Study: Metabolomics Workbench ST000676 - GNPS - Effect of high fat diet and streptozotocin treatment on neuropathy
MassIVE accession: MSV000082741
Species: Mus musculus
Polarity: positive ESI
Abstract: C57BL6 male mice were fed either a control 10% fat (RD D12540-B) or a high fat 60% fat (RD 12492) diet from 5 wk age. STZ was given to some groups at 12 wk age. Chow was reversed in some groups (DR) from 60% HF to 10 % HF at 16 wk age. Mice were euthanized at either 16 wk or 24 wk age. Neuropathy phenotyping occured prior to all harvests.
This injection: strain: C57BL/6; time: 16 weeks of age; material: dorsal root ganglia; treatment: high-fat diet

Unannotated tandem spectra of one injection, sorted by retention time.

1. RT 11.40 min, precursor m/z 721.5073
59.063 : 2
451.219 : 11
580.535 : 17
606.544 : 11
606.568 : 12
620.712 : 100
620.756 : 2
703.734 : 8

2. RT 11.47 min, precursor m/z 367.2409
88.113 : 100
89.116 : 36
322.312 : 2

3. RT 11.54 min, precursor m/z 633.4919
326.159 : 1
327.162 : 1
354.406 : 2
355.073 : 1
355.407 : 2
546.344 : 1
570.995 : 1
631.741 : 1
633.495 : 100

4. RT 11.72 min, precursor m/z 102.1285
57.074 : 3
58.068 : 10
60.047 : 88
60.083 : 27
74.098 : 7
102.127 : 100

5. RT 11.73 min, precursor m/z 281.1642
121.026 : 4
122.032 : 3
123.033 : 4
149.022 : 60
150.026 : 87
151.028 : 100
205.083 : 4
206.086 : 8
207.091 : 18
281.166 : 23

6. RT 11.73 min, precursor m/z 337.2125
59.063 : 100
277.161 : 2
300.930 : 4
337.216 : 70

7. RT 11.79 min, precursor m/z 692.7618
244.260 : 2
282.315 : 2
286.308 : 1
301.141 : 10
302.145 : 8
310.344 : 1
310.355 : 1
328.355 : 1
413.266 : 23
414.270 : 34
577.520 : 13
604.672 : 1
692.760 : 100

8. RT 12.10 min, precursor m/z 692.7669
282.315 : 2
300.328 : 4
301.140 : 12
302.143 : 7
310.349 : 1
328.355 : 61
356.388 : 3
370.403 : 5
412.446 : 2
413.266 : 25
414.269 : 36
454.495 : 3
496.544 : 1
538.594 : 3
577.518 : 12
692.759 : 100

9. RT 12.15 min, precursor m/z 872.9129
687.627 : 3
826.909 : 73
854.906 : 3
872.917 : 100
